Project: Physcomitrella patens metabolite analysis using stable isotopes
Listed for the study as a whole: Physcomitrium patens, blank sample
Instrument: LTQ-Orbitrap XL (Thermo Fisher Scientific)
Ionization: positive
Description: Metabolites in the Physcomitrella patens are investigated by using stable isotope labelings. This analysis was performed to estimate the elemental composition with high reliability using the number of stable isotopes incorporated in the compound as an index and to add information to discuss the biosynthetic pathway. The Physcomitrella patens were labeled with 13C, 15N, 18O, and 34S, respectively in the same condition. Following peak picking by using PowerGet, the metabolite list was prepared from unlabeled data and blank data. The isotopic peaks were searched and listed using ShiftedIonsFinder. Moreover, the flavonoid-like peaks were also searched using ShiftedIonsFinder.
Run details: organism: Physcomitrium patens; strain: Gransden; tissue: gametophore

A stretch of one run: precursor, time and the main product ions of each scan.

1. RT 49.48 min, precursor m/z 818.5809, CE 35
m/e | Intensity (%)
:--- | :---
335.362 | 48
541.404 | 12
621.400 | 21
638.863 | 22
639.581 | 100
650.472 | 12
677.619 | 15
782.897 | 19
800.288 | 25
801.098 | 12

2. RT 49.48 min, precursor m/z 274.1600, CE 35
m/e | Intensity (%)
:--- | :---
103.033 | 9
104.983 | 66
105.989 | 3
170.141 | 14
182.071 | 100
196.087 | 12
197.172 | 26
259.211 | 5

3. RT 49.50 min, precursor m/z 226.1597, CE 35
m/e | Intensity (%)
:--- | :---
91.996 | 5
134.064 | 47
135.127 | 5
149.124 | 10
170.107 | 100
171.171 | 13
211.142 | 5

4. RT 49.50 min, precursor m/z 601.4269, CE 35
m/e | Intensity (%)
:--- | :---
221.137 | 27
393.365 | 12
415.170 | 39
416.318 | 11
491.439 | 18
508.689 | 9
509.344 | 36
565.344 | 14
582.583 | 20
583.392 | 100

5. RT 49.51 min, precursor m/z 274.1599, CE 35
m/e | Intensity (%)
:--- | :---
103.010 | 8
105.011 | 77
170.179 | 14
182.079 | 100
183.197 | 8
196.111 | 13
197.130 | 23
259.162 | 5

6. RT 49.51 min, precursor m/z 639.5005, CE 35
m/e | Intensity (%)
:--- | :---
285.277 | 5
287.217 | 5
335.289 | 10
337.263 | 8
529.431 | 14
547.560 | 46
555.504 | 6
565.567 | 12
603.439 | 5
621.454 | 100

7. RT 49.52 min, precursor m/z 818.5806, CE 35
m/e | Intensity (%)
:--- | :---
335.348 | 36
337.359 | 11
606.325 | 9
621.484 | 23
639.485 | 100
737.282 | 9
782.511 | 10
783.354 | 20
800.215 | 28
801.183 | 16

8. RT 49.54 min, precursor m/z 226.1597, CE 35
m/e | Intensity (%)
:--- | :---
92.061 | 5
134.046 | 51
135.132 | 5
149.109 | 12
170.036 | 100
171.121 | 12
211.193 | 6

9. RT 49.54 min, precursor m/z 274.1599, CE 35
m/e | Intensity (%)
:--- | :---
102.989 | 7
105.023 | 74
106.028 | 3
169.100 | 3
170.109 | 13
182.106 | 100
183.149 | 9
196.090 | 14
197.079 | 23
259.204 | 4

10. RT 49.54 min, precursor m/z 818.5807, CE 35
m/e | Intensity (%)
:--- | :---
335.391 | 48
337.237 | 20
361.414 | 12
523.292 | 13
621.543 | 40
639.443 | 100
677.220 | 13
783.442 | 19
800.515 | 30
801.302 | 17

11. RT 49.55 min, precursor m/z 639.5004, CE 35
m/e | Intensity (%)
:--- | :---
285.314 | 7
287.311 | 7
335.324 | 10
337.386 | 10
529.590 | 11
547.462 | 44
555.370 | 7
565.411 | 18
603.495 | 8
621.464 | 100

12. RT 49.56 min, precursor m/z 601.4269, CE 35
m/e | Intensity (%)
:--- | :---
221.104 | 28
393.440 | 15
415.195 | 45
416.291 | 12
491.376 | 17
508.588 | 8
509.376 | 40
565.291 | 18
582.681 | 21
583.399 | 100

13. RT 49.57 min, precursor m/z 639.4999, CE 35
m/e | Intensity (%)
:--- | :---
285.347 | 7
287.167 | 8
335.255 | 15
337.360 | 10
529.585 | 9
547.440 | 40
548.554 | 16
565.364 | 12
621.426 | 100
622.450 | 32

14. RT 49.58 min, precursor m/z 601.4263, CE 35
m/e | Intensity (%)
:--- | :---
221.202 | 23
301.365 | 7
393.332 | 17
415.172 | 41
416.291 | 7
491.362 | 16
509.421 | 35
565.397 | 12
582.561 | 15
583.398 | 100

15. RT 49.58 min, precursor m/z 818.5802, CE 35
m/e | Intensity (%)
:--- | :---
335.305 | 24
497.403 | 9
620.925 | 12
621.634 | 33
639.422 | 100
676.749 | 10
783.427 | 11
800.015 | 24
800.623 | 38
801.663 | 13

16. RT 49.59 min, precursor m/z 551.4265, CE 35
m/e | Intensity (%)
:--- | :---
175.176 | 16
211.173 | 17
345.253 | 19
359.343 | 18
411.381 | 21
429.507 | 28
459.251 | 17
495.400 | 32
532.775 | 25
533.457 | 100

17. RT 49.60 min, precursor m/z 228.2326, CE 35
m/e | Intensity (%)
:--- | :---
74.034 | 17
88.030 | 100
89.087 | 37
102.088 | 75
103.055 | 54
116.015 | 27
117.068 | 26
131.053 | 15
144.072 | 9
159.167 | 10

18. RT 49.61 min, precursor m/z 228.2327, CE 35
m/e | Intensity (%)
:--- | :---
71.056 | 9
88.020 | 100
97.105 | 7
100.032 | 7
102.019 | 92
103.138 | 8
116.039 | 42
130.130 | 20
158.192 | 11
172.209 | 10

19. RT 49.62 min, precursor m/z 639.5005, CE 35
m/e | Intensity (%)
:--- | :---
285.327 | 6
287.243 | 6
335.331 | 8
337.219 | 9
529.500 | 13
547.467 | 47
555.407 | 7
565.537 | 13
603.563 | 5
621.459 | 100

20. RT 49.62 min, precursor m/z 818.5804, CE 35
m/e | Intensity (%)
:--- | :---
335.352 | 34
337.171 | 10
522.348 | 8
563.672 | 7
621.490 | 7
639.417 | 100
758.670 | 7
782.366 | 7
783.406 | 16
800.793 | 33

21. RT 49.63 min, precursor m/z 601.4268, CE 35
m/e | Intensity (%)
:--- | :---
221.137 | 28
301.160 | 9
393.412 | 17
415.183 | 34
491.344 | 18
508.728 | 11
509.406 | 32
565.541 | 8
582.781 | 24
583.450 | 100

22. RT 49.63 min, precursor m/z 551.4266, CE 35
m/e | Intensity (%)
:--- | :---
175.062 | 13
345.337 | 17
373.277 | 12
397.343 | 12
411.333 | 21
429.399 | 36
459.305 | 21
495.373 | 25
532.759 | 16
533.448 | 100

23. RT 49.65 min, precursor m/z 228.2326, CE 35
m/e | Intensity (%)
:--- | :---
70.931 | 8
74.095 | 13
81.071 | 5
85.088 | 5
88.116 | 100
97.136 | 8
100.039 | 9
102.050 | 95
116.089 | 42
172.196 | 9

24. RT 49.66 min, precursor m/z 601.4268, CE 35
m/e | Intensity (%)
:--- | :---
221.136 | 23
223.285 | 8
393.333 | 14
415.226 | 32
416.241 | 8
491.406 | 18
508.705 | 8
509.364 | 34
565.441 | 14
583.305 | 100

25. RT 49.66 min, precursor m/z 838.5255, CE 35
m/e | Intensity (%)
:--- | :---
526.512 | 5
534.212 | 8
544.188 | 6
655.457 | 5
695.402 | 8
696.477 | 8
697.474 | 4
779.359 | 10
819.718 | 18
820.454 | 100

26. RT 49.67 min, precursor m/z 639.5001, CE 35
m/e | Intensity (%)
:--- | :---
285.341 | 7
287.339 | 6
335.375 | 10
337.279 | 8
529.400 | 13
547.477 | 42
555.505 | 5
565.553 | 13
603.517 | 6
621.428 | 100

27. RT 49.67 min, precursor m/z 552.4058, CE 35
m/e | Intensity (%)
:--- | :---
184.082 | 31
533.333 | 6
534.411 | 100

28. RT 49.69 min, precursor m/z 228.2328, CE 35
m/e | Intensity (%)
:--- | :---
70.961 | 8
74.019 | 17
82.993 | 7
88.041 | 89
102.127 | 100
103.110 | 6
116.076 | 42
130.174 | 18
144.136 | 9
158.208 | 9

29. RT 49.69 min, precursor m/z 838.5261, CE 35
m/e | Intensity (%)
:--- | :---
526.470 | 4
534.342 | 8
544.339 | 3
552.452 | 4
655.525 | 5
695.754 | 6
779.429 | 7
783.273 | 3
820.374 | 100

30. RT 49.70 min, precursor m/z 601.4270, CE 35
m/e | Intensity (%)
:--- | :---
221.121 | 24
223.246 | 6
301.339 | 6
393.354 | 17
415.172 | 24
416.192 | 7
491.444 | 16
509.265 | 30
565.492 | 10
583.334 | 100

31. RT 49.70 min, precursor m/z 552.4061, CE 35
m/e | Intensity (%)
:--- | :---
184.152 | 32
534.363 | 100

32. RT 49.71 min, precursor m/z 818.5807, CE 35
m/e | Intensity (%)
:--- | :---
335.263 | 27
337.316 | 13
523.120 | 15
608.895 | 13
621.228 | 13
621.921 | 13
639.493 | 100
783.141 | 19
800.418 | 61
801.193 | 22

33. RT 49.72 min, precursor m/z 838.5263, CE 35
m/e | Intensity (%)
:--- | :---
526.360 | 9
534.401 | 26
544.266 | 10
656.801 | 9
695.570 | 7
779.309 | 8
802.047 | 6
819.455 | 20
820.378 | 100
821.336 | 45

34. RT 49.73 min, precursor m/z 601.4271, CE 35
m/e | Intensity (%)
:--- | :---
221.189 | 25
301.200 | 9
393.221 | 14
415.157 | 30
416.261 | 8
491.419 | 17
509.281 | 41
565.416 | 13
582.654 | 13
583.361 | 100

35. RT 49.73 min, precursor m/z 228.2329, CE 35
m/e | Intensity (%)
:--- | :---
73.955 | 13
88.030 | 100
102.070 | 85
103.052 | 45
116.098 | 31
131.077 | 16
144.031 | 8
145.102 | 11
159.183 | 14
173.224 | 10

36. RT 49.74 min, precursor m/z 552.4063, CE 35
m/e | Intensity (%)
:--- | :---
184.074 | 36
533.654 | 17
534.420 | 100

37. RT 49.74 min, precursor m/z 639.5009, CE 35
m/e | Intensity (%)
:--- | :---
285.339 | 8
287.333 | 7
335.266 | 10
337.383 | 12
529.416 | 14
547.466 | 46
555.411 | 6
565.374 | 12
603.410 | 5
621.447 | 100

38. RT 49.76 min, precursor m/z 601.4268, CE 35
m/e | Intensity (%)
:--- | :---
221.154 | 21
301.318 | 6
393.265 | 9
415.168 | 15
491.386 | 15
509.332 | 22
565.299 | 13
581.444 | 6
583.318 | 100
584.308 | 11

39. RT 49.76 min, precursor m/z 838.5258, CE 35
m/e | Intensity (%)
:--- | :---
526.329 | 4
534.270 | 6
544.404 | 5
695.419 | 5
696.441 | 6
697.539 | 3
779.391 | 6
820.335 | 100

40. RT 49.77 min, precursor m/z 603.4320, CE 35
m/e | Intensity (%)
:--- | :---
221.155 | 19
223.147 | 21
393.305 | 14
395.429 | 8
493.402 | 20
510.520 | 13
511.476 | 45
583.349 | 17
584.498 | 35
585.431 | 100

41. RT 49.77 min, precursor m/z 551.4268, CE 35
m/e | Intensity (%)
:--- | :---
175.189 | 12
197.214 | 11
265.115 | 12
345.290 | 22
397.339 | 13
411.380 | 19
429.450 | 31
453.362 | 13
495.416 | 29
533.363 | 100

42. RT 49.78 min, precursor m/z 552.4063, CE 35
m/e | Intensity (%)
:--- | :---
184.113 | 34
533.661 | 16
534.418 | 100

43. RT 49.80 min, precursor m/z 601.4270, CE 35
m/e | Intensity (%)
:--- | :---
209.047 | 8
221.152 | 30
393.335 | 8
415.182 | 18
491.418 | 22
509.362 | 27
565.405 | 9
582.750 | 18
583.397 | 100
584.387 | 17

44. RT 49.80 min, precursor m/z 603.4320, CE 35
m/e | Intensity (%)
:--- | :---
221.175 | 20
223.212 | 28
393.322 | 18
395.371 | 10
493.385 | 22
510.412 | 22
511.447 | 52
583.606 | 39
584.570 | 75
585.438 | 100

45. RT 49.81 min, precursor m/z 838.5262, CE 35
m/e | Intensity (%)
:--- | :---
526.407 | 4
534.434 | 9
544.401 | 8
637.271 | 3
695.429 | 5
696.474 | 9
779.486 | 5
819.659 | 10
820.534 | 100

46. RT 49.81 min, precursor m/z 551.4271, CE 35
m/e | Intensity (%)
:--- | :---
209.185 | 9
265.243 | 14
345.295 | 21
359.359 | 12
397.283 | 10
411.322 | 22
429.340 | 33
459.401 | 12
495.317 | 26
533.357 | 100

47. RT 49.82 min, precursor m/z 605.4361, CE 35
m/e | Intensity (%)
:--- | :---
223.185 | 29
395.405 | 12
495.415 | 21
512.584 | 23
513.384 | 45
567.455 | 11
584.433 | 11
585.418 | 40
586.469 | 47
587.423 | 100

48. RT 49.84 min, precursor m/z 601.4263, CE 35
m/e | Intensity (%)
:--- | :---
221.220 | 22
301.279 | 5
393.330 | 8
415.155 | 9
491.391 | 15
509.409 | 20
565.286 | 7
581.431 | 4
583.267 | 100
584.322 | 12

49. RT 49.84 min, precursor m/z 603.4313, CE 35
m/e | Intensity (%)
:--- | :---
221.108 | 22
223.152 | 25
393.277 | 15
493.396 | 21
510.407 | 21
511.353 | 47
567.489 | 10
583.559 | 31
584.592 | 68
585.422 | 100

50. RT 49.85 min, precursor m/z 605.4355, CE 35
m/e | Intensity (%)
:--- | :---
223.139 | 49
395.279 | 19
495.457 | 24
512.313 | 12
513.455 | 68
567.425 | 14
584.685 | 14
585.405 | 45
586.633 | 57
587.427 | 100

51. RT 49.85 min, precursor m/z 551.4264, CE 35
m/e | Intensity (%)
:--- | :---
197.097 | 14
283.320 | 13
345.390 | 22
359.424 | 14
397.348 | 16
411.428 | 22
429.314 | 38
453.222 | 13
495.323 | 30
533.388 | 100

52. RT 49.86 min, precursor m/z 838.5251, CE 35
m/e | Intensity (%)
:--- | :---
534.428 | 6
544.348 | 5
552.446 | 3
695.385 | 7
696.519 | 7
697.670 | 4
779.489 | 6
819.768 | 9
820.477 | 100

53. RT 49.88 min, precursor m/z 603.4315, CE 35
m/e | Intensity (%)
:--- | :---
221.132 | 28
223.196 | 24
393.329 | 19
493.450 | 24
510.473 | 22
511.460 | 48
567.527 | 10
583.378 | 34
584.547 | 81
585.511 | 100

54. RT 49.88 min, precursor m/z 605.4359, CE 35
m/e | Intensity (%)
:--- | :---
223.172 | 31
395.359 | 18
495.410 | 20
512.339 | 12
513.418 | 48
567.517 | 13
584.387 | 14
585.402 | 41
586.382 | 38
587.404 | 100

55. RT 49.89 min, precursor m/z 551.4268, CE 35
m/e | Intensity (%)
:--- | :---
209.136 | 12
223.190 | 11
333.306 | 11
345.274 | 17
359.407 | 13
411.490 | 16
429.426 | 31
459.409 | 16
495.345 | 30
533.434 | 100

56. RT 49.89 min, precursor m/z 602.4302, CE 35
m/e | Intensity (%)
:--- | :---
221.063 | 22
222.225 | 13
393.396 | 11
394.433 | 13
492.439 | 18
509.352 | 15
510.436 | 33
566.484 | 17
583.660 | 45
584.450 | 100

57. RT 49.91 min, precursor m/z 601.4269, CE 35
m/e | Intensity (%)
:--- | :---
221.169 | 27
393.296 | 10
491.348 | 18
508.860 | 10
509.462 | 21
565.399 | 8
581.406 | 9
582.789 | 27
583.441 | 100
584.410 | 8

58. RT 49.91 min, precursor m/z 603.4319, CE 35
m/e | Intensity (%)
:--- | :---
221.152 | 19
223.163 | 20
393.374 | 12
395.401 | 9
493.410 | 16
510.526 | 11
511.414 | 43
583.362 | 17
584.384 | 34
585.403 | 100

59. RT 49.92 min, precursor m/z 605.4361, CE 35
m/e | Intensity (%)
:--- | :---
223.190 | 45
395.352 | 28
495.507 | 23
512.354 | 21
513.479 | 59
567.391 | 14
584.335 | 17
585.431 | 55
586.564 | 79
587.454 | 100

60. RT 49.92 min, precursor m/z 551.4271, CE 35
m/e | Intensity (%)
:--- | :---
209.104 | 13
267.279 | 14
345.368 | 14
359.264 | 12
397.303 | 14
411.293 | 21
429.457 | 26
459.208 | 12
495.487 | 20
533.352 | 100

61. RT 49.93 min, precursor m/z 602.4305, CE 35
m/e | Intensity (%)
:--- | :---
221.092 | 17
222.199 | 8
301.218 | 6
393.274 | 5
394.268 | 9
492.370 | 9
509.536 | 10
510.442 | 23
566.414 | 10
584.304 | 100

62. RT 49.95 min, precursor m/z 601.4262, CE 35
m/e | Intensity (%)
:--- | :---
221.119 | 21
223.210 | 4
377.222 | 5
393.365 | 9
491.379 | 18
509.405 | 22
565.471 | 8
581.405 | 7
583.288 | 100
584.449 | 10

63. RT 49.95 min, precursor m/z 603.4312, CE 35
m/e | Intensity (%)
:--- | :---
221.086 | 23
223.177 | 25
393.336 | 13
395.243 | 10
493.045 | 13
510.429 | 14
511.367 | 48
583.556 | 27
584.589 | 49
585.519 | 100

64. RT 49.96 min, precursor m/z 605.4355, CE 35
m/e | Intensity (%)
:--- | :---
223.134 | 30
395.373 | 23
495.365 | 18
512.477 | 20
513.354 | 43
567.466 | 10
584.412 | 15
585.408 | 43
586.359 | 58
587.411 | 100

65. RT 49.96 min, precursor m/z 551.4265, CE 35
m/e | Intensity (%)
:--- | :---
265.218 | 11
283.227 | 13
345.223 | 19
359.177 | 15
397.276 | 13
411.318 | 15
429.444 | 29
459.306 | 10
495.435 | 24
533.422 | 100

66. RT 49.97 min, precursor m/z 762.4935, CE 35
m/e | Intensity (%)
:--- | :---
589.327 | 22
621.448 | 100
730.249 | 61

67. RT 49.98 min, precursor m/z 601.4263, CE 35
m/e | Intensity (%)
:--- | :---
221.201 | 25
393.329 | 9
491.348 | 19
508.805 | 10
509.456 | 19
565.431 | 10
581.377 | 9
582.837 | 40
583.472 | 100
584.413 | 11

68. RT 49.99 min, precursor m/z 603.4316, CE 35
m/e | Intensity (%)
:--- | :---
221.124 | 23
223.176 | 25
393.301 | 16
395.340 | 9
493.373 | 21
510.572 | 25
511.439 | 38
583.320 | 28
584.380 | 53
585.457 | 100

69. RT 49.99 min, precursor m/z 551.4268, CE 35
m/e | Intensity (%)
:--- | :---
197.249 | 15
209.244 | 14
223.238 | 12
345.325 | 19
397.274 | 13
411.302 | 23
429.408 | 35
459.295 | 14
495.360 | 25
533.325 | 100

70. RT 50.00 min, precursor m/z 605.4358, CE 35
m/e | Intensity (%)
:--- | :---
223.196 | 32
395.377 | 25
495.390 | 22
512.595 | 25
513.444 | 42
567.433 | 11
584.367 | 9
585.464 | 42
586.549 | 40
587.402 | 100

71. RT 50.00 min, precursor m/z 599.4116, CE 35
m/e | Intensity (%)
:--- | :---
221.197 | 53
299.272 | 14
377.230 | 24
391.271 | 33
417.382 | 15
431.390 | 20
507.326 | 30
541.320 | 14
563.356 | 18
581.349 | 100

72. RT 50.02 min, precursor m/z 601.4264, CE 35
m/e | Intensity (%)
:--- | :---
221.122 | 30
301.246 | 9
391.222 | 9
393.346 | 11
491.355 | 22
509.322 | 28
581.463 | 15
582.582 | 22
583.398 | 100
584.433 | 12

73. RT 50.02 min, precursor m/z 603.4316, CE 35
m/e | Intensity (%)
:--- | :---
221.091 | 22
222.998 | 27
393.333 | 15
395.414 | 10
493.437 | 23
510.429 | 11
511.414 | 44
583.356 | 28
584.545 | 60
585.448 | 100

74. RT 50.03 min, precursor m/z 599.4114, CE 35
m/e | Intensity (%)
:--- | :---
221.179 | 54
377.343 | 34
391.373 | 31
417.372 | 16
431.319 | 25
459.372 | 22
507.377 | 39
541.387 | 18
563.452 | 29
581.335 | 100

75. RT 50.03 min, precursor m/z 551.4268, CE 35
m/e | Intensity (%)
:--- | :---
197.206 | 14
209.221 | 13
265.322 | 15
345.362 | 18
359.345 | 12
397.329 | 14
411.418 | 22
429.277 | 33
495.364 | 28
533.498 | 100

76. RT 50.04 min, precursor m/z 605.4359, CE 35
m/e | Intensity (%)
:--- | :---
223.273 | 29
303.262 | 11
395.386 | 20
495.389 | 23
512.579 | 23
513.368 | 51
584.333 | 13
585.368 | 48
586.409 | 45
587.391 | 100

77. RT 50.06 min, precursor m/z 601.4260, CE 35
m/e | Intensity (%)
:--- | :---
221.174 | 36
377.314 | 11
393.326 | 12
491.402 | 19
509.382 | 25
565.446 | 9
581.404 | 17
582.473 | 22
583.390 | 100
584.449 | 11

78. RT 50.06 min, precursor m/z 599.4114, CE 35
m/e | Intensity (%)
:--- | :---
221.115 | 47
233.236 | 17
377.278 | 30
383.309 | 17
391.315 | 34
431.255 | 26
507.332 | 40
541.349 | 21
563.417 | 30
581.380 | 100

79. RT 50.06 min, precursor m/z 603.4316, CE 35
m/e | Intensity (%)
:--- | :---
221.159 | 26
223.237 | 29
393.370 | 16
492.410 | 11
493.388 | 19
510.406 | 20
511.439 | 48
583.599 | 32
584.540 | 68
585.518 | 100

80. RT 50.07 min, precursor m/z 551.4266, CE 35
m/e | Intensity (%)
:--- | :---
197.151 | 12
223.155 | 12
345.344 | 15
347.330 | 12
359.325 | 12
397.324 | 15
411.329 | 19
429.250 | 33
495.577 | 21
533.397 | 100

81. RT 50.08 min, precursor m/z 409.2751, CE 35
m/e | Intensity (%)
:--- | :---
201.176 | 27
209.222 | 20
221.169 | 59
229.120 | 18
231.134 | 14
287.259 | 35
300.253 | 96
335.233 | 19
353.195 | 14
391.259 | 100

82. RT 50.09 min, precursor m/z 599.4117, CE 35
m/e | Intensity (%)
:--- | :---
209.225 | 23
221.178 | 32
233.177 | 23
377.290 | 42
383.368 | 27
431.266 | 43
493.201 | 27
507.359 | 40
563.427 | 30
581.406 | 100

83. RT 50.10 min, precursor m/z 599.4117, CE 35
m/e | Intensity (%)
:--- | :---
221.121 | 35
223.237 | 9
301.280 | 10
393.317 | 21
491.473 | 20
508.469 | 8
509.397 | 40
565.465 | 17
582.829 | 42
583.486 | 100

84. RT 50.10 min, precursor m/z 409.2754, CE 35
m/e | Intensity (%)
:--- | :---
201.249 | 25
209.198 | 18
211.249 | 13
221.157 | 58
229.233 | 21
287.189 | 24
300.242 | 100
335.231 | 16
353.224 | 14
391.279 | 88

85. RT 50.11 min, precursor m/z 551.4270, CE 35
m/e | Intensity (%)
:--- | :---
175.168 | 13
209.119 | 14
223.262 | 14
333.326 | 14
345.361 | 18
359.417 | 16
411.319 | 24
429.336 | 36
495.377 | 35
533.381 | 100

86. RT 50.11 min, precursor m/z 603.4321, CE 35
m/e | Intensity (%)
:--- | :---
221.160 | 17
223.182 | 21
393.329 | 15
395.354 | 11
493.467 | 20
510.547 | 20
511.443 | 36
583.379 | 24
584.372 | 43
585.461 | 100

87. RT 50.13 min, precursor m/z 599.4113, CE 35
m/e | Intensity (%)
:--- | :---
221.108 | 23
233.185 | 24
377.206 | 42
383.371 | 36
391.236 | 23
431.353 | 47
493.078 | 25
507.308 | 33
563.398 | 27
581.405 | 100

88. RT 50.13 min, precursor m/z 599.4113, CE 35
m/e | Intensity (%)
:--- | :---
221.172 | 29
301.313 | 8
375.287 | 7
393.348 | 14
491.405 | 21
508.582 | 9
509.471 | 36
565.444 | 16
582.611 | 31
583.409 | 100

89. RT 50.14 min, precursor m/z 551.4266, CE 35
m/e | Intensity (%)
:--- | :---
209.219 | 12
283.224 | 11
345.357 | 18
359.378 | 13
397.326 | 13
411.334 | 21
429.410 | 29
453.396 | 11
495.300 | 25
533.454 | 100

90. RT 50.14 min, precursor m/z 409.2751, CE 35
m/e | Intensity (%)
:--- | :---
201.164 | 24
209.207 | 22
221.109 | 54
229.182 | 16
231.166 | 14
287.187 | 30
299.156 | 13
300.270 | 100
335.258 | 13
391.251 | 99

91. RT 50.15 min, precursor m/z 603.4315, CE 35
m/e | Intensity (%)
:--- | :---
221.108 | 18
223.175 | 22
393.346 | 15
493.488 | 20
510.275 | 9
511.467 | 41
567.505 | 9
583.450 | 24
584.563 | 32
585.409 | 100

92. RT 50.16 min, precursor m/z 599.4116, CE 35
m/e | Intensity (%)
:--- | :---
209.175 | 24
233.248 | 29
365.426 | 23
377.242 | 47
383.323 | 28
431.312 | 47
493.132 | 27
507.290 | 44
563.415 | 30
581.400 | 100

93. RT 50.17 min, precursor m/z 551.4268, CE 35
m/e | Intensity (%)
:--- | :---
175.204 | 12
223.170 | 11
283.255 | 13
345.266 | 14
359.366 | 14
397.416 | 16
411.346 | 18
429.338 | 32
495.408 | 29
533.457 | 100

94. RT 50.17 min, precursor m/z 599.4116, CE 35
m/e | Intensity (%)
:--- | :---
221.109 | 33
223.228 | 8
375.265 | 8
393.314 | 16
491.294 | 21
508.462 | 7
509.390 | 45
565.394 | 18
582.692 | 34
583.424 | 100

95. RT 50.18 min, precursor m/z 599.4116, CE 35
m/e | Intensity (%)
:--- | :---
221.151 | 30
233.290 | 20
377.340 | 23
378.316 | 31
392.339 | 21
432.331 | 36
542.379 | 31
564.388 | 28
581.784 | 43
582.465 | 100

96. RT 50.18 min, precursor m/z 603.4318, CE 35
m/e | Intensity (%)
:--- | :---
221.154 | 25
223.165 | 25
393.299 | 13
395.349 | 10
493.426 | 25
510.428 | 13
511.388 | 49
583.463 | 29
584.565 | 59
585.533 | 100

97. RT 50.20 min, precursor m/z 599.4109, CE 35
m/e | Intensity (%)
:--- | :---
209.227 | 25
299.230 | 24
365.206 | 30
377.380 | 38
383.294 | 33
431.351 | 51
493.289 | 23
507.235 | 35
563.340 | 31
581.466 | 100

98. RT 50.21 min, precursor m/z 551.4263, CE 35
m/e | Intensity (%)
:--- | :---
197.109 | 14
209.200 | 12
265.202 | 12
345.345 | 17
359.395 | 14
397.205 | 12
411.281 | 22
429.394 | 32
495.425 | 27
533.361 | 100

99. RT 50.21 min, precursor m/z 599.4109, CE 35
m/e | Intensity (%)
:--- | :---
365.260 | 18
377.223 | 21
378.232 | 22
418.429 | 21
432.333 | 21
508.385 | 19
542.465 | 22
564.219 | 29
581.506 | 38
582.477 | 100

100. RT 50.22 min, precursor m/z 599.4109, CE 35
m/e | Intensity (%)
:--- | :---
221.204 | 26
301.325 | 9
378.180 | 8
393.337 | 20
491.433 | 14
508.720 | 7
509.375 | 35
565.524 | 11
582.613 | 27
583.403 | 100
